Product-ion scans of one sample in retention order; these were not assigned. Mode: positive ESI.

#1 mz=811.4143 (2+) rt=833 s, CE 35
666.5027 9
680.1017 54
680.9874 12
736.5935 100
737.4848 20
788.1601 24
793.2216 9
1065.3848 8
1164.5449 14
1165.5828 13

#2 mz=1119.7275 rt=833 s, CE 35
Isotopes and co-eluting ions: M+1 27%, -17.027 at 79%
369.8787 13
682.3432 16
749.5467 100
987.3213 32

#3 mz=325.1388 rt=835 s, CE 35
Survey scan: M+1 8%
146.1864 15
184.1408 1
212.0814 4
213.1902 1
261.0626 4
268.1630 100
269.2380 57
282.1211 1
306.8871 4
307.9180 13

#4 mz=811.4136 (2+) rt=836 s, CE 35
666.1238 13
679.8310 25
680.4803 46
722.7460 14
736.6511 100
737.4941 31
788.5472 19
1164.5669 15
1165.6021 15
1222.5793 8

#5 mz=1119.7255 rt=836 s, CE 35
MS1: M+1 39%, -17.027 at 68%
476.2911 32
559.4550 100
987.4425 42
1070.3386 22

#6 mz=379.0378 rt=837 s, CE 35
309.9987 32
310.9548 100

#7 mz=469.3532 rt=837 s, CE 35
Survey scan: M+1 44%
192.0779 15
290.1733 30
297.2242 22
307.0920 100
314.2922 23
335.2914 26
362.1363 28
423.0444 59
424.1695 25
451.1361 34

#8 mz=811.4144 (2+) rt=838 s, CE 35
666.2397 11
680.1534 46
680.9305 12
722.8001 15
736.7282 100
737.5126 19
788.2297 17
794.0690 9
1164.5565 12
1165.5573 13

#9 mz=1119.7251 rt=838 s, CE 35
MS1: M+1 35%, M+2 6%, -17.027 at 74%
476.1352 81
773.3195 16
895.5975 40
987.3060 100
1091.9430 60

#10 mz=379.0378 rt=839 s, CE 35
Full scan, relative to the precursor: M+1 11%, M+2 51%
309.9973 32
310.9493 100

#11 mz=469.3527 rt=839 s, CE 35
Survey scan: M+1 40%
307.1696 23
308.1582 13
378.8439 19
382.2165 12
389.2005 15
424.1324 12
426.4467 11
451.2793 100
457.7354 30
460.0114 25

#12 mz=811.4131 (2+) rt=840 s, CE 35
666.1355 9
679.8465 23
680.5563 48
722.7089 17
736.6529 100
737.4782 31
788.2465 20
793.5371 15
1164.5414 15
1165.6383 16

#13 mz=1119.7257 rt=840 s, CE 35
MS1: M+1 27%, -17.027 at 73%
352.0240 31
508.2451 22
644.2906 17
886.3625 100
987.5142 32
1006.9015 31
1101.7908 28

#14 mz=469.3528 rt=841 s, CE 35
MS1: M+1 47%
337.2684 19
369.2307 44
405.6807 56
422.8915 41
425.0881 43
426.9840 20
433.2992 41
450.8196 100
452.8554 29
459.8412 28

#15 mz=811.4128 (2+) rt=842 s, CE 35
666.4486 11
680.1346 48
680.9750 9
723.2575 9
736.6631 100
737.5195 27
788.1577 18
793.7731 8
1164.5123 13
1165.5295 17

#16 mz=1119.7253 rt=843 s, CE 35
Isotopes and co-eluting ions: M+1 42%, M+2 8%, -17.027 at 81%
558.3872 38
696.6295 45
752.4280 32
772.2908 9
951.6705 20
986.2848 26
987.2935 100
1018.0253 22
1018.6375 21
1076.9583 31

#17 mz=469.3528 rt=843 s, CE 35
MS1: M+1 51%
290.3072 22
367.0569 33
404.2801 50
414.8123 31
421.1740 26
424.8109 41
425.9005 24
451.1022 100
453.0367 57
460.0468 85

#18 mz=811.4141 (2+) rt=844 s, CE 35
666.0524 20
680.0712 79
680.9735 16
722.6195 18
736.3538 80
737.0285 100
788.1221 26
793.2214 14
1164.5380 24
1165.5182 17

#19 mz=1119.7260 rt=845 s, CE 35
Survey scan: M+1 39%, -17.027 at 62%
476.8660 19
537.0541 27
593.1045 19
755.4886 24
773.2017 30
776.4130 16
971.5438 20
987.4797 100
1075.5773 33
1091.3336 30

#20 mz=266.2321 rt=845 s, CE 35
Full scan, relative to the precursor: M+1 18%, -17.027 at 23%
166.0483 15
167.1546 13
173.9933 9
201.9447 62
225.0636 12
238.0221 100
248.0918 13
249.1152 27
250.2780 12
251.0591 27

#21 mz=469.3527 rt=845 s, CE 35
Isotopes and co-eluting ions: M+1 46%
162.0088 22
343.7527 39
367.3546 19
411.3339 33
412.4568 19
424.2206 16
433.1457 29
441.9467 18
450.7788 100
459.8310 34

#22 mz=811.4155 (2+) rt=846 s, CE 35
666.0344 10
680.1525 45
680.9528 13
722.7179 12
736.6693 100
737.4467 22
787.8885 10
788.6389 16
1164.6113 14
1165.6250 17

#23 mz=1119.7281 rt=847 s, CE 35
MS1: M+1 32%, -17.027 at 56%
476.1076 33
540.2877 51
558.2219 88
703.4167 100
729.4090 92
973.1796 57
986.6757 26
987.5062 51
1065.3689 99
1091.9546 69

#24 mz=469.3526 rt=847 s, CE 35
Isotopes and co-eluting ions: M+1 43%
291.2192 65
302.2077 37
307.2267 77
353.1882 35
395.4155 44
420.8033 34
424.1360 91
431.8277 36
450.3923 45
451.3189 100

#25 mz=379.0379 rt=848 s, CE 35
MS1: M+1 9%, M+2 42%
310.0138 31
310.9834 100

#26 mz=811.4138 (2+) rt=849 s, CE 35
666.5054 9
680.0707 48
681.0324 10
722.6081 10
736.6887 100
737.6107 17
788.1890 14
1065.4983 7
1164.5052 15
1165.5660 13

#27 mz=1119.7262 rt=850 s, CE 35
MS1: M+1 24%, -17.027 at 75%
558.2582 60
626.5347 22
660.6621 14
757.4787 74
885.1990 22
969.4031 30
987.4247 100
1011.2678 12
1076.7014 41
1092.4805 38

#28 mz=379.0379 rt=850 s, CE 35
310.0005 29
310.9888 100

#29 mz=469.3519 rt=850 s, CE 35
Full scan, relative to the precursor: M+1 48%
260.8854 68
305.8791 50
307.3273 62
340.1046 57
352.9785 66
405.9931 54
428.0154 93
449.0226 65
451.0779 51
460.9582 100

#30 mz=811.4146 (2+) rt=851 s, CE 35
666.2108 22
679.9421 39
680.5737 47
722.8045 17
736.4415 76
737.0891 100
788.2462 25
793.4924 14
1164.5088 17
1165.6099 25

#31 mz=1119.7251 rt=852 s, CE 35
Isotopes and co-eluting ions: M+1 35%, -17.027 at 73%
429.4989 74
583.1666 14
644.2283 46
928.2798 24
987.4775 100
1000.0889 42
1018.5465 47
1020.4641 30
1076.7384 30
1082.9352 20

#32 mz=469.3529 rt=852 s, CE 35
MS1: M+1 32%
170.0693 30
235.2600 40
282.6959 24
364.2962 25
395.2401 21
402.7471 65
422.7169 37
433.2173 43
450.8614 100
460.1084 69

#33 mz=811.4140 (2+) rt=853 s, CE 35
666.1813 11
680.0964 43
680.9883 10
722.7082 14
728.0805 7
736.6161 100
737.4600 20
788.1706 19
1164.5972 15
1165.6410 12

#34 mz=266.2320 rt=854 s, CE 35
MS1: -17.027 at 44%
140.1724 9
165.9875 9
167.1235 10
174.0884 18
201.9689 56
238.0328 100
239.0853 8
248.1079 20
249.1381 41
251.0506 29

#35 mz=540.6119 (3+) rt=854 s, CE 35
230.5406 43
378.0474 31
379.4235 61
420.8184 24
465.0378 20
466.4390 51
509.5327 100
522.2600 23
523.2905 58
525.4367 54

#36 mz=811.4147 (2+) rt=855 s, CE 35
666.5073 9
680.1450 44
680.9622 16
722.8721 8
736.7071 100
737.4796 30
788.2072 17
793.7188 7
1164.6931 11
1165.6515 15

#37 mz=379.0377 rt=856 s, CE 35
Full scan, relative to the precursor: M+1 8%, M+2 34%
309.9945 32
310.9733 100

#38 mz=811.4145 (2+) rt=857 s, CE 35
666.2083 22
680.1501 69
680.9636 19
722.8245 21
736.4706 78
737.0836 100
788.5162 25
1164.4980 19
1165.5800 21
1222.5940 11

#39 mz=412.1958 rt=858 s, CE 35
147.0661 1
191.0863 100
343.9726 2
353.0768 36

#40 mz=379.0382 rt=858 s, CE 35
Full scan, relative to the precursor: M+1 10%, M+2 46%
310.0953 39
311.0368 100

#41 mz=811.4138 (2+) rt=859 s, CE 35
666.1411 15
680.0775 53
680.9458 12
722.5970 9
736.6295 100
737.5787 24
788.1494 18
1065.4304 7
1164.6033 13
1165.5825 12

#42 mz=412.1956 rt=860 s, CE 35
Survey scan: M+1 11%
147.0965 2
191.0952 100
344.0023 4
353.0512 37

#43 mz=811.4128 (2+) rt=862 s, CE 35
666.2094 13
680.1144 48
681.0020 13
722.7194 16
736.6729 100
737.4836 26
788.5399 15
1065.5336 6
1164.5547 15
1165.5957 15

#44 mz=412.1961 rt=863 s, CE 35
147.1419 2
191.1409 100
343.9325 4
353.0612 37

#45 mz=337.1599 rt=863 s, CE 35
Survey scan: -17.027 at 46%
158.1659 100
275.1600 1
280.2780 1
291.0059 27
308.7415 12
316.8391 2
317.9820 5
319.1225 18
319.9702 23
322.2650 6

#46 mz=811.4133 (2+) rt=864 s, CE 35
666.2728 14
680.1349 47
680.9791 11
736.6360 100
737.4313 22
788.0940 16
793.7017 8
1065.5139 8
1164.5531 12
1165.6184 11

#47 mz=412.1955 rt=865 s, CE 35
147.1003 2
191.0897 100
343.9388 3
353.1213 36

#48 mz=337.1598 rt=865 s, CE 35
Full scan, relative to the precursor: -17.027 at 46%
158.0680 100
190.9295 3
273.2466 4
277.2931 2
281.1550 3
291.0038 41
309.0869 7
320.3264 13
322.3200 3
328.7833 3

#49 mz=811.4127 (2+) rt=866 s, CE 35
666.5101 18
680.0764 81
681.0120 15
722.6138 22
736.3309 80
737.0082 100
787.7824 15
788.3841 20
1164.6025 24
1165.5507 19

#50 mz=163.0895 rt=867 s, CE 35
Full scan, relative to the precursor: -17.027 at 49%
89.0538 29
101.0549 5
107.1314 100
119.1037 5
121.1071 5
122.0896 5
135.0158 18
145.1066 33
146.0606 50
146.9759 5

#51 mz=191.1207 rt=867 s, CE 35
146.0564 100
150.0560 8
173.0396 1

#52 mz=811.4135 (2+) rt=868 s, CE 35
666.3935 21
679.7519 21
680.5323 56
722.7397 17
727.9974 10
736.4507 69
737.0899 100
788.2648 30
1164.5000 14
1165.5969 20

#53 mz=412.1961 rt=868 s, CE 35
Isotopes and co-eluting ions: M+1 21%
147.1367 2
191.0950 100
343.9091 2
353.0474 34

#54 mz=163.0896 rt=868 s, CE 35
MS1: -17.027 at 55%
89.0939 10
119.0986 1
135.0835 4
145.0852 9
146.1167 100

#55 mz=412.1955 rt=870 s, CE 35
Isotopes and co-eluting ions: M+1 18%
147.1548 2
191.0806 100
353.0520 38

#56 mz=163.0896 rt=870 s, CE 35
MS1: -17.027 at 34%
107.1402 5
146.0889 100

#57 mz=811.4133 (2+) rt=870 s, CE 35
666.1650 12
680.1696 55
680.9879 13
722.8044 12
736.6971 100
737.4714 24
788.2524 16
793.8368 10
1164.5361 15
1165.5443 15

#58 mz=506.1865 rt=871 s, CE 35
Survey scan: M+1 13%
147.1618 77
165.2010 78
295.8328 4
309.0439 56
326.7844 100
344.0880 11
401.3218 4
470.8642 7
477.2786 7
488.3344 38

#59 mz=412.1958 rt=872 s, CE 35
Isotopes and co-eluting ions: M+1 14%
147.1630 2
191.1069 100
353.0706 36

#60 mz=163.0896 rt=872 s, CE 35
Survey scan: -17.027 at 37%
89.1695 1
107.1250 4
145.1856 2
146.0726 100

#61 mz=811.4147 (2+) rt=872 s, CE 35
666.1210 11
679.9065 28
680.5441 29
723.0328 10
736.6196 100
737.4838 19
787.8646 8
788.5336 16
1164.5234 13
1165.5553 10

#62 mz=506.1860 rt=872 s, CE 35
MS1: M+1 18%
147.0586 47
165.1367 100
290.9713 8
308.8599 17
324.8172 7
326.6610 90
344.0754 20
453.0180 10
488.3351 45
494.4588 8

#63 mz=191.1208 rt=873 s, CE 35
146.0936 100
149.8989 5

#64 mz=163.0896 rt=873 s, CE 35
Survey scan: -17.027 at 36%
89.1349 1
107.1954 5
146.0256 100

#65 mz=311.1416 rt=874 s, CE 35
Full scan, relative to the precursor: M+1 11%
120.2265 4
146.0914 2
166.1417 100

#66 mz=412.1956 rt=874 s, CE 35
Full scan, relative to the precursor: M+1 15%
147.1020 2
191.1589 100
343.9396 3
353.1063 36

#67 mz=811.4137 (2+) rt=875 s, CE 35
665.8102 9
666.5413 12
680.0646 71
680.9785 10
722.6121 20
736.2681 64
736.9648 100
788.1406 23
1164.4880 21
1165.6057 17

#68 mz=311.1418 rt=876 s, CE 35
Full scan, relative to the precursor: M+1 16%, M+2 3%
120.1351 5
146.1058 3
166.0792 100

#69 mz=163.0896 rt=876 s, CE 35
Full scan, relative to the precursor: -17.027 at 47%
107.0995 5
135.0636 1
146.0767 100

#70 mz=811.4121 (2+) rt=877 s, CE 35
666.1191 22
680.0794 79
722.4411 11
723.0921 16
736.3282 86
737.0076 100
788.1407 29
793.2517 13
1164.5336 24
1165.6243 18

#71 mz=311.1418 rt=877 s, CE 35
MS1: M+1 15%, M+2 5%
120.1388 6
146.1529 2
166.0669 100

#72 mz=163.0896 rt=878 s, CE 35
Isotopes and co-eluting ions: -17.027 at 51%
101.1201 2
107.1035 24
117.1363 4
119.1418 3
121.9745 1
135.0815 19
145.0679 13
146.1012 100
146.8430 4

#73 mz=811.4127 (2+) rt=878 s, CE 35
666.4986 13
680.1368 51
680.9854 9
723.0990 10
736.6413 100
737.4516 19
788.1878 17
1065.4946 8
1164.5808 13
1165.5332 10

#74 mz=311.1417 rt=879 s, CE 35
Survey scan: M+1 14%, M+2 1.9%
120.1510 6
146.1481 3
166.1032 100

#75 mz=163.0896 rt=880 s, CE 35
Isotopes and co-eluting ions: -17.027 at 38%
77.0482 1
117.1582 7
131.9266 4
135.0120 16
137.1380 6
145.0876 58
146.1200 100
147.1023 14

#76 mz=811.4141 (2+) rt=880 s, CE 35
666.2473 15
680.1785 48
681.0230 14
723.3025 12
736.7094 100
737.4831 34
788.5840 22
793.6389 12
1164.6436 14
1165.5529 15

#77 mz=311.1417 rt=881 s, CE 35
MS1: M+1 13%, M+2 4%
120.2033 6
146.0689 2
166.0642 100

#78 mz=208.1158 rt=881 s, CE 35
128.1196 24
138.0362 23
151.1480 24
152.0248 34
162.0461 10
165.8948 10
166.9317 100
180.1295 10
185.0368 19
191.0623 10

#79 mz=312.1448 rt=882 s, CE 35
146.1530 3
147.1067 2
166.1472 77
167.1129 100
180.1477 3
246.0389 4
248.1620 3
270.0090 4
271.0952 1
284.1076 12

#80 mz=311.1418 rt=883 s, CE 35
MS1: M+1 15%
120.2153 6
146.1411 3
166.1084 100

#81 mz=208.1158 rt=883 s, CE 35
133.1689 12
151.1256 22
151.9857 29
162.1250 8
163.9247 7
167.0008 100
184.9270 23
190.1561 37
191.1100 10
193.2445 12

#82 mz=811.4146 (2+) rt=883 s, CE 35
666.3428 17
679.8334 23
680.5104 37
722.7137 14
736.6578 100
737.4976 21
788.6446 16
1065.5320 8
1164.5598 17
1165.5706 15

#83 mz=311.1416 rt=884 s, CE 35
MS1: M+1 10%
120.1013 6
146.1793 3
166.0669 100
182.1706 2

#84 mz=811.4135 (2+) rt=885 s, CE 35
666.1116 14
679.8179 24
680.5299 37
722.7276 11
736.6656 100
737.4625 23
787.9916 12
788.6144 11
1164.5232 17
1165.5651 13

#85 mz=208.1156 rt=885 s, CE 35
133.0073 10
138.1717 30
146.1913 17
151.0723 28
152.1743 32
162.1504 10
167.0540 100
180.2023 10
184.9524 17
190.1083 49

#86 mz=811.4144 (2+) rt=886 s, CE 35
666.4860 9
680.1049 48
681.0554 10
722.7137 11
736.6124 100
737.4872 21
787.8715 10
788.5823 16
1164.5623 16
1165.5820 12

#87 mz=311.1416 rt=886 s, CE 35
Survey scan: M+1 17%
120.1426 5
166.0786 100
182.1653 8
247.1188 2
264.8376 1
283.0363 3
292.8737 1

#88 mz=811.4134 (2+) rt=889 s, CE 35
666.2305 10
680.1722 50
680.9670 12
723.1260 10
736.6498 100
737.4638 24
788.2186 21
1164.5696 13
1165.6077 16
1222.6416 7

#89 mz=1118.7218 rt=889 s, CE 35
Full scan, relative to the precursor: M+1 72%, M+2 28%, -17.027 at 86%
1005.4680 100

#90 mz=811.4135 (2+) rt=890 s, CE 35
666.1389 12
679.8663 28
680.4724 33
722.6132 11
736.6014 100
737.4593 20
788.1351 19
801.7305 7
1164.5615 16
1165.5837 9

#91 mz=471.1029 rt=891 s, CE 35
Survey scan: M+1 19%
179.1404 7
199.1199 4
256.2276 4
267.0180 8
274.2087 5
308.1469 29
325.1384 6
342.0410 100
396.0352 64
453.0765 23

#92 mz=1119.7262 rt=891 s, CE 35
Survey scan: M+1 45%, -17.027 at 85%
763.6720 48
798.5921 100

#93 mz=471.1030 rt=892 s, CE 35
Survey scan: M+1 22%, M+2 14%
179.1068 8
256.1462 4
267.0008 8
274.1477 7
308.0324 29
325.0993 5
342.0719 100
396.1183 71
406.9716 5
453.1083 22

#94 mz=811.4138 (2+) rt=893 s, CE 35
666.6840 10
680.2388 51
681.0876 12
722.6906 12
736.7607 100
737.5201 24
788.2535 18
794.0454 8
1164.5676 15
1165.5388 17

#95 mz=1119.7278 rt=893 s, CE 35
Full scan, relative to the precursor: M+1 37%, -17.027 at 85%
918.8103 100
1101.1542 20

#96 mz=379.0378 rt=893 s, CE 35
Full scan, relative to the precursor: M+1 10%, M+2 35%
310.1461 40
311.0172 100

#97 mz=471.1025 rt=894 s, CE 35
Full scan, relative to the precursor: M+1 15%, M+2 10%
179.0836 10
256.1042 5
267.0152 6
274.2143 5
308.1423 30
309.0821 6
325.0412 8
342.0687 100
396.0812 64
453.1474 20

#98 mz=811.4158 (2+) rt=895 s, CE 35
666.2466 14
680.2151 64
681.0568 11
722.8027 14
736.3570 42
737.0112 100
788.2410 22
793.5692 16
1164.4757 16
1165.5558 21

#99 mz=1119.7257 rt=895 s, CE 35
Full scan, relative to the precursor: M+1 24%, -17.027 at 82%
665.2032 100
1091.5605 80

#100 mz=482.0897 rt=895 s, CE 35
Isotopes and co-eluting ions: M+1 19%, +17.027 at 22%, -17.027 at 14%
319.9899 69
337.1657 37
357.3416 35
385.0335 60
438.8771 29
441.2621 47
445.4452 68
463.6878 93
464.4485 92
465.2386 100

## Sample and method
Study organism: Brassica oleracea var. capitata
MS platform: LTQ-FT (Thermo Fisher Scientific)
Sample: cultivar: Teruyoshi; tissue: leaf; organism: Brassica oleracea var. capitata
Study: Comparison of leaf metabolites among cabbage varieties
